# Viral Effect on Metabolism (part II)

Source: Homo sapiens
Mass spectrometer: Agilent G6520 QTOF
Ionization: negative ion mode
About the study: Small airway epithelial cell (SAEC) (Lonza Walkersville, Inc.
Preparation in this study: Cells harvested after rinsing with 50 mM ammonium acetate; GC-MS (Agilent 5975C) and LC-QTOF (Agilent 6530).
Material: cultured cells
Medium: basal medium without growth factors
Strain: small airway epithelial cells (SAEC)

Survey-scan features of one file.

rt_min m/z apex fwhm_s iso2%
6.74 194.939 1.5e3 29 -
6.76 289.067 1.4e3 25 -
6.76 210.921 1.2e3 11 -
6.76 156.952 1.1e3 14 -
6.76 416.268 1.0e3 31 -
6.78 503.160 3.4e3 67 -
6.78 325.021 3.1e3 57 -
6.78 261.057 2.1e3 67 -
6.78 271.014 1.1e3 6 -
6.83 607.381 1.1e3 38 -
6.83 210.918 1.0e3 20 -
6.84 202.051 3.4e3 53 -
6.84 339.033 2.3e3 60 -
6.84 208.934 1.1e3 62 -
6.86 194.985 1.3e3 34 -
6.86 388.815 1.0e3 133 -
6.86 132.996 1.0e3 65 -
6.88 274.054 3.1e3 82 -
6.88 271.084 3.0e3 190 -
6.89 194.936 1.3e3 21 -
6.91 275.105 1.7e3 197 -
6.91 218.022 1.0e3 15 -
6.93 116.962 3.0e3 129 -
6.93 289.072 1.3e3 7 -
6.93 265.029 1.3e3 49 -
6.94 307.008 1.1e3 8 -
6.94 347.008 1.0e3 19 -
6.94 125.008 9.9e2 21 -
6.96 262.073 1.5e3 20 -
6.96 316.068 1.5e3 31 -
6.96 158.082 1.2e3 51 -
6.96 194.987 1.2e3 35 -
6.96 386.815 1.0e3 10 -
6.98 253.020 2.6e3 53 -
6.98 138.942 1.9e3 112 -
6.98 325.185 1.4e3 68 -
6.98 392.137 1.0e3 35 -
6.99 269.044 1.3e3 20 -
6.99 347.087 1.2e3 8 -
6.99 237.089 1.1e3 14 -
